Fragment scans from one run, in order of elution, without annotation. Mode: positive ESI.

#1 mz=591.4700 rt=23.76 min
190.2371 73
293.2287 85
294.1120 58
295.1978 64
297.3070 58
314.2700 159
460.2907 250
461.3160 124
477.1725 80
478.2286 54
479.1197 126
493.2748 56
503.3210 80
516.3840 125
517.5070 112
533.1741 69
535.7243 82
545.3544 131
546.2661 224
547.1365 999
548.5458 199
549.3132 173
555.0501 165
564.6899 65
569.7997 80
572.2798 68
573.2104 788
574.1874 154

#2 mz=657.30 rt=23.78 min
249.2056 775
291.0874 281
341.0315 247
342.1178 367
347.8748 373
391.3000 216
413.3320 314
414.2454 228
433.1500 407
459.4388 231
460.2623 514
508.9115 238
511.3117 442
526.9922 602
547.6019 426
577.4145 305
595.2112 714
596.7812 299
599.1108 733
603.3066 565
604.3472 999
611.3273 581
612.5408 312
613.3848 628
618.4540 411
624.8896 351
638.6725 572
639.3023 416

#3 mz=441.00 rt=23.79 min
225.2492 76
265.1503 58
281.3127 65
312.8166 73
314.9724 80
315.7619 62
350.2962 82
369.2477 57
370.1495 69
379.3885 124
380.1814 59
382.6853 111
385.1558 94
394.3520 70
395.1962 303
395.9628 102
396.7308 193
398.1075 55
403.2871 135
404.2852 77
405.2003 105
408.1993 87
410.7300 72
419.1569 72
422.0846 409
423.0703 999
424.0335 177
431.3026 81

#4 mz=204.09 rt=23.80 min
83.9185 25
125.8758 556
138.0342 88
147.0873 23
148.0959 20
161.9940 100
167.9713 368
176.1832 59
185.9922 999
187.0360 57

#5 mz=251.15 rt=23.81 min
163.1034 50
167.0777 92
177.0343 26
181.1209 31
191.0502 149
195.0981 205
200.1463 33
205.0501 158
207.1984 28
215.0990 21
222.9941 999
232.2751 20
233.0655 310
233.9630 23

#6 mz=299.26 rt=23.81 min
137.1020 29
146.8965 29
161.1330 28
171.1182 37
195.1836 37
211.0623 49
217.0177 61
225.0410 78
227.0754 38
229.1776 59
236.9941 70
238.7907 34
240.1124 87
241.1675 38
243.1188 61
249.2713 61
253.2358 116
255.2209 34
256.2001 38
257.2801 91
263.0613 125
267.0921 74
271.1861 110
272.1212 31
281.0961 999
281.9950 172
283.0652 37
284.1702 34

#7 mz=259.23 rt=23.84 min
125.9691 28
135.0632 42
146.9488 34
171.1004 31
175.1280 32
177.1594 59
184.1673 25
185.0621 181
187.0435 29
191.0829 39
199.0748 104
200.0797 87
201.0731 56
203.0579 128
213.0471 99
214.1463 30
215.1349 49
216.1073 75
217.1777 170
218.1264 105
223.1415 61
227.0610 153
231.1533 122
231.9784 45
241.0972 999
242.1130 227
244.0466 82
244.9976 37

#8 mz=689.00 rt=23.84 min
322.2068 69
324.0383 207
336.8401 133
409.1363 269
489.3858 122
518.3937 242
523.1616 69
528.7575 84
543.5127 84
546.0457 162
554.2798 79
563.3509 109
570.3038 96
575.3743 70
576.2399 71
579.2544 93
585.2833 80
586.4915 129
589.2773 79
612.0103 157
630.0934 89
643.2378 79
644.2592 111
644.9977 119
653.0942 182
670.0452 137
671.3276 999
679.9922 135

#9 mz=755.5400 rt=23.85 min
263.1711 39
354.9168 31
378.2842 34
409.0889 32
419.3621 37
430.1047 117
453.2527 59
488.7680 60
499.7000 43
567.3006 59
571.3912 118
572.4894 176
579.1003 50
589.3127 36
627.3934 126
657.2809 75
675.4572 30
695.3228 169
695.8974 64
696.4470 999
710.7856 31
712.0864 59
717.5729 43
719.3588 74
721.2350 56
736.0654 55
737.0925 437
738.2467 60

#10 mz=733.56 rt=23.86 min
339.3279 545
356.1635 441
357.1966 154
385.2556 195
410.1141 173
443.6981 189
472.1991 189
478.3026 316
496.5289 343
514.5847 251
528.1896 134
543.0302 228
621.2192 342
627.3914 553
645.9000 358
653.5498 384
664.9050 310
670.6008 265
678.4111 295
687.3361 530
689.1880 643
695.5556 326
700.9166 234
714.9457 999
715.8694 802
716.4285 378
721.0186 573
725.1073 145

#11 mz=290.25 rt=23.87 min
93.0892 30
94.9723 116
106.9277 71
121.0132 331
135.0619 317
175.0876 242
177.0582 999
203.2088 73
212.2619 21
220.2607 32
245.1995 23
247.0968 27
248.1300 32
261.1353 24
272.1848 187
273.1007 114

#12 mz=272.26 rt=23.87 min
143.9921 36
158.1809 87
166.9494 41
171.9364 35
180.1404 30
183.9956 29
186.1053 46
195.1398 37
198.1319 33
200.0070 45
202.0716 59
212.0978 36
213.2060 50
214.1891 48
216.2136 92
218.2202 35
226.0754 147
228.2240 76
228.9124 37
230.0746 170
231.2871 105
236.1918 232
240.0179 121
244.1525 185
245.1529 109
254.0397 999
255.1586 495
255.7869 50

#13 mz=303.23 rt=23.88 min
137.0817 31
160.9950 31
162.9783 35
189.0333 30
189.9477 36
191.0194 37
199.0937 38
203.1154 36
212.9895 27
215.2085 43
225.0779 40
229.0065 40
235.0061 46
243.0756 45
244.1923 42
245.0385 60
247.1461 58
248.9170 42
257.2189 88
258.2866 68
261.2234 45
267.0605 85
271.1855 30
272.2105 32
275.1136 54
276.2613 40
285.1739 999
286.2651 142

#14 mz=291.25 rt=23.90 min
93.0863 90
94.9361 190
96.0148 77
106.9824 66
120.9702 362
121.9615 200
135.0568 430
135.9997 194
149.1334 44
159.0460 38
175.0958 321
176.1952 222
177.0799 999
178.1122 558
189.1183 48
191.1482 45
203.1919 48
227.1274 37
231.1821 53
232.1536 40
245.0274 45
249.1078 179
255.2319 48
263.2037 56
264.2351 60
273.0939 432
274.1931 96
276.0748 41

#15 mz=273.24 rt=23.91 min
154.9480 67
159.9762 90
175.0128 84
189.2211 91
199.0585 99
200.0775 51
202.1306 83
203.1465 83
204.0672 50
209.0428 74
211.2136 54
213.1252 90
214.1234 184
215.2671 63
217.1862 95
227.1539 253
228.1324 51
228.7507 76
231.1167 291
232.0912 147
237.0991 202
239.2629 53
245.1585 468
245.8969 54
254.9940 999
256.0268 403
256.7256 79
258.0379 157

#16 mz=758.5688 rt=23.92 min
248.1229 250
318.2450 315
416.1378 421
437.1277 200
453.0563 492
522.0405 77
553.3316 252
581.0720 207
630.3624 155
631.6368 418
639.3324 292
652.3383 205
667.1208 231
675.4711 108
699.2195 363
703.8677 120
713.0317 601
713.9626 116
714.9470 154
722.0366 94
723.1497 595
726.2019 535
735.9501 322
739.4736 99
740.1241 999
740.7686 684
741.3417 326
742.4680 105

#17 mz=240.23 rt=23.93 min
93.0118 70
110.9709 520
128.0703 93
130.0612 999
180.0740 22
181.0475 21
182.0072 23
184.1889 63
194.1591 91
196.0533 22
198.0749 57
212.1208 67
222.0846 61
223.0290 56
226.1466 33

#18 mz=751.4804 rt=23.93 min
369.1630 10
376.8923 12
393.2892 8
418.9900 13
423.9044 11
463.4791 16
498.1633 6
499.8410 13
504.9432 7
547.2987 14
551.3179 217
552.4794 13
587.4468 13
597.5262 8
606.1524 12
629.3289 13
671.1952 5
672.2764 5
693.5727 14
713.4978 10
715.5325 10
732.9538 12
734.2804 10
751.4821 999

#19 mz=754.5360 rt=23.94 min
421.0172 26
482.4843 35
568.9338 23
571.4577 111
585.9658 36
627.2852 34
645.0743 42
655.2620 38
692.4467 21
695.3340 999
718.8182 24
731.1620 44
735.9611 30
736.4938 34

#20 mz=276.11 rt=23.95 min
110.0810 82
124.0841 119
138.0222 57
140.0556 53
149.1407 81
173.1426 65
176.0786 79
177.0384 87
182.8792 80
188.0690 71
190.1053 52
191.0686 50
199.9699 81
202.0024 95
203.2078 71
206.1785 70
216.0819 262
220.0862 86
220.9792 58
230.2012 258
231.1303 115
232.2757 205
234.1760 287
235.0324 54
247.2622 81
248.2231 178
258.0730 999
259.0490 444

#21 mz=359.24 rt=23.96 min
213.2361 64
225.2606 40
232.2464 56
247.9191 43
249.2499 46
257.2120 36
271.1762 50
287.1234 96
290.9994 72
297.2934 46
299.2498 69
300.1804 87
301.0688 96
313.2906 149
314.1888 54
315.0183 60
316.2107 89
317.2031 85
317.9293 46
322.2920 43
323.1772 65
324.3803 53
327.0429 49
328.2930 37
340.2663 45
341.1971 999
342.0933 289
343.1749 37

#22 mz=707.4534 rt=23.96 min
431.5301 35
480.1390 31
507.3707 999
528.0673 30
531.3177 72
543.5319 35
565.3064 40
577.1141 44
619.5165 110
627.1941 130
645.7662 76
647.4565 70
661.5173 37
663.8276 61
675.3422 33
679.7308 68
688.8547 70
689.7204 52

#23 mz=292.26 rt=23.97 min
121.0435 28
177.1315 48
178.0671 137
219.0931 999
230.1543 30
246.1391 35
247.2946 69
248.2047 25
250.0637 31
251.1753 43
256.2434 36
264.2891 40
265.2065 27
274.0599 190
274.7001 24
275.2254 78
292.2577 98

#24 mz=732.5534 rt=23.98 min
236.0890 118
264.0724 148
296.1333 243
321.2124 39
338.9596 112
346.3870 999
358.2855 119
395.2194 224
478.4878 501
494.5214 304
495.9875 799
509.2886 81
529.3895 181
549.4530 82
556.6255 82
580.2517 100
604.4909 185
644.4600 261
650.3802 260
653.5394 51
660.4647 50
664.7426 166
685.4570 125
695.6158 94
700.1765 255
705.0300 78
714.2428 647
715.5029 389

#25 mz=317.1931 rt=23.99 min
179.0459 91
198.1146 103
203.0524 193
212.0904 157
213.1395 92
215.1292 170
217.1198 311
226.1871 111
228.1066 91
229.0831 723
231.0090 126
237.2459 92
241.1434 107
242.0159 106
243.0728 580
245.1888 189
247.1351 134
251.1890 213
255.0909 166
256.2708 89
257.1218 516
259.1275 201
261.1454 174
266.2423 237
268.2817 192
270.0920 301
271.1675 681
299.1023 999

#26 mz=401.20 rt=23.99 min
277.1367 32
291.1549 112
309.2466 151
313.0844 42
345.2356 156
347.1122 149
351.0844 162
355.2692 23
363.0394 48
365.1898 39
369.0981 51
382.2288 45
382.9853 999
384.0657 51

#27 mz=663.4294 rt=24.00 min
300.1845 36
375.1418 27
415.1717 22
419.4298 76
463.3081 999
464.2475 274
478.0143 23
521.9172 27
560.6198 44
575.4570 83
577.0087 23
581.2404 39
583.0426 30
603.4969 44
617.2194 36
619.5422 69
627.0510 80
645.0618 132
645.6597 35
646.3897 26
654.3059 26

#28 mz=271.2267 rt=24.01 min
111.1285 32
155.1523 30
169.1445 25
183.1397 21
196.9984 30
203.1568 24
211.0892 80
213.1295 30
215.2353 39
217.1744 184
225.1292 69
227.2303 37
229.1912 63
235.1568 761
243.0701 35
252.0534 20
253.0321 999
254.0633 45
255.8053 23

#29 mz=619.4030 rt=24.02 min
199.1860 42
419.2060 999
420.2701 52
422.1895 55
492.1420 58
499.0613 53
531.4694 78
533.7377 39
551.1071 46
559.4498 99
573.3174 47
576.5442 55
601.1212 134
602.1107 56

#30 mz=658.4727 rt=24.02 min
227.1157 999
359.1730 140
387.1373 29
403.1151 26
431.1326 36
441.0581 21
565.1680 28
566.1646 34
579.2190 38
595.5023 29
597.1017 36
601.2322 35
614.2021 45
615.2089 41
622.1942 33
623.1785 46
640.1214 103
640.9640 431
641.4669 315

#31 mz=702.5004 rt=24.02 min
221.0426 25
227.1096 422
236.9899 41
359.0991 146
402.4265 64
455.0638 47
481.2112 78
497.2480 53
518.1953 24
566.8183 63
574.0150 46
575.2235 44
595.3855 45
620.9321 48
634.2456 34
639.4484 37
656.4515 20
657.4608 29
658.5787 35
666.4848 286
667.2330 72
683.6678 188
685.1758 999

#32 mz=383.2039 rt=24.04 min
206.9381 25
225.2000 28
253.0837 24
267.0750 158
281.0507 148
327.1043 999
365.1765 74

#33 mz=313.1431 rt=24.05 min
90.9690 140
148.9459 372
164.1418 23
185.0690 34
204.1653 44
204.9653 999
213.2318 30
238.1773 62
238.7901 40
244.0632 28
249.1565 23
255.0201 32
256.3028 51
269.2181 43
270.2671 49
271.1291 45
277.2441 42
281.0021 33
284.9905 67
294.1176 29
295.1176 431
296.0938 47

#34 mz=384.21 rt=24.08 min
252.9495 26
267.0539 146
268.0764 177
271.8480 24
281.1425 42
282.2616 103
327.0990 364
328.1441 999
366.1728 90
384.2048 261

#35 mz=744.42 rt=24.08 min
327.1954 26
383.1974 932
384.1322 999
599.1528 32
687.3115 25
709.2098 20
726.1619 116

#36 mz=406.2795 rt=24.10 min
258.9153 104
360.9142 999
387.9665 108

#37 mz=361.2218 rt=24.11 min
184.9860 122
185.9239 64
235.1154 20
258.9780 809
260.0064 999
280.1231 38
286.8787 76
287.7303 179
290.2547 23
301.2253 25
316.2691 61
317.0519 45
319.2810 31
326.1049 21
334.0690 51
343.2405 66
344.0561 147
345.1867 69

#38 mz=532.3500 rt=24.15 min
287.1550 49
331.1908 999
332.1602 291
443.3558 52
495.9830 48
514.2326 120

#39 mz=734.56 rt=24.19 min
411.3779 130
418.4026 270
467.2271 226
477.3583 423
517.0418 164
530.9617 94
545.1793 269
550.1089 115
552.0354 225
561.6729 174
581.9462 215
608.1387 240
610.0764 255
616.1200 148
618.2385 192
644.3408 330
645.2375 287
666.0585 531
671.4431 172
672.1626 896
680.3337 123
688.3256 604
689.1914 155
698.0292 273
699.1967 531
712.4078 275
715.8387 999
717.1337 349

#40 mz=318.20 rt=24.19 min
201.2026 79
213.1414 256
213.9691 109
215.0328 144
216.1047 149
228.0945 98
229.0950 229
230.0693 500
237.1983 86
238.1533 319
242.1008 102
243.1834 102
244.0731 299
245.0693 99
246.0888 343
251.1067 78
252.1130 704
255.0782 78
256.0821 512
257.2106 130
258.1308 420
262.1232 88
267.2334 282
271.1203 284
272.1546 999
274.1536 81
300.1520 650
301.2334 70

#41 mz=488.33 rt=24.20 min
287.3155 999
288.1791 312
316.9635 137
343.2043 324
359.0981 272
363.6534 117
389.3414 130
410.0700 120
430.1269 236
431.2906 117
442.3434 133
443.2480 163
444.2477 311
445.2260 311
460.3635 178
470.2818 741
471.3299 527

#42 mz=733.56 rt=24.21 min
318.2863 566
347.1847 498
417.2735 181
436.7804 507
441.6894 184
461.4262 488
496.4662 195
555.5282 132
578.4566 133
587.6241 90
589.0323 149
604.2615 400
618.1989 184
631.3468 348
635.9420 214
646.1953 297
651.0773 242
651.6062 164
671.3702 320
687.4531 265
689.3410 847
691.8742 94
695.7872 275
697.3331 417
698.4473 238
703.7758 254
715.1448 856
715.6919 999

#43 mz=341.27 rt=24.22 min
106.9924 26
133.0216 42
185.1954 27
210.9756 40
225.1679 31
229.1210 71
230.2444 32
252.9667 123
258.1504 36
264.7956 45
267.1979 55
277.1198 73
281.2180 71
281.9356 30
283.2659 49
285.2570 262
286.3009 27
295.2171 70
296.1741 47
299.0185 71
305.2842 209
309.0612 117
313.2807 28
318.7778 43
323.1848 999
324.2401 160
326.1621 177
327.1978 42

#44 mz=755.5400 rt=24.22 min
316.2873 41
317.0047 76
361.1687 76
431.4874 106
465.1919 51
536.8321 122
568.1508 44
572.5480 173
575.4147 72
577.1980 179
586.9638 34
588.7471 63
602.9182 66
623.4085 65
647.3693 38
662.3664 62
681.0340 48
692.0305 41
695.3260 256
696.4132 999
701.0540 99
723.3740 177
726.9277 82
737.1909 143
737.9086 104
738.5308 62
740.6110 58
747.3603 53

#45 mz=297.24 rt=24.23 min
183.1855 23
189.0735 20
237.1180 29
239.0245 41
241.1042 34
251.0659 41
252.0685 34
252.9352 25
254.2761 29
255.2646 25
261.2336 103
269.2475 50
279.1844 999
280.1692 73

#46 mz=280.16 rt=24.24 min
148.9693 253
149.9209 220
167.0628 40
168.0560 45
204.9270 443
205.9173 999
211.1320 23
220.0202 53
223.1033 42
224.0220 37
234.1742 57
236.1015 51
236.9746 29
238.1093 62
239.1671 24
244.0396 40
252.1763 74
262.1483 380
263.1249 58

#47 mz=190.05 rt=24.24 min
57.9829 22
95.9448 21
96.8725 28
116.0487 28
119.9906 67
122.9492 22
130.0365 34
132.9683 38
133.9699 51
144.1082 23
145.0982 37
148.1823 174
148.9933 999
153.9065 29
158.9969 26
161.0218 38
162.1509 113
172.1043 346
173.1002 236
175.1855 38

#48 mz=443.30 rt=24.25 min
200.1618 118
217.2153 71
243.0882 292
244.0794 40
251.0287 47
306.0742 42
313.1582 55
331.1338 44
336.9795 108
342.2176 48
345.2543 57
346.3515 53
357.1687 49
361.0641 70
363.1055 123
372.1433 53
378.9601 42
383.2660 55
397.2813 98
407.2533 275
411.0657 69
412.8938 74
415.8799 43
424.1790 99
425.0793 999
425.7308 133
426.2791 179
434.0733 87

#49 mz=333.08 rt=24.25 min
260.0806 60
271.1420 242
272.1682 61
273.2011 54
274.3121 94
287.1463 215
288.0951 51
289.0677 115
297.1103 76
301.1691 76
303.0673 62
304.2432 113
305.3511 149
314.1595 141
315.1981 999
316.1328 209
324.0380 70

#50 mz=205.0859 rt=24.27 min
127.0744 42
148.9804 999
161.1218 34
163.1203 77
177.0867 21
187.1592 151
188.0115 58

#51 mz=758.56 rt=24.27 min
405.8931 143
411.1725 197
413.2431 114
438.9508 89
492.2893 136
504.2879 112
567.4008 123
572.1213 86
577.0416 101
579.9266 136
583.6578 139
585.9505 59
611.3181 165
632.0989 141
638.2894 60
650.4604 259
678.2838 101
694.5357 113
695.3232 362
705.6315 107
712.1910 62
716.1138 135
726.4445 73
727.2888 301
729.5277 64
730.8389 318
740.4335 999
741.1493 114

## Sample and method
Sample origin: Ircinia campana
MS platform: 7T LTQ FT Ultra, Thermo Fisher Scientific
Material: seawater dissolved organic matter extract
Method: reverse phase LC, positive ESI, FT-ICR
Setting: near-shore hard bottom reef
Treatment: exhalent seawater
Dataset: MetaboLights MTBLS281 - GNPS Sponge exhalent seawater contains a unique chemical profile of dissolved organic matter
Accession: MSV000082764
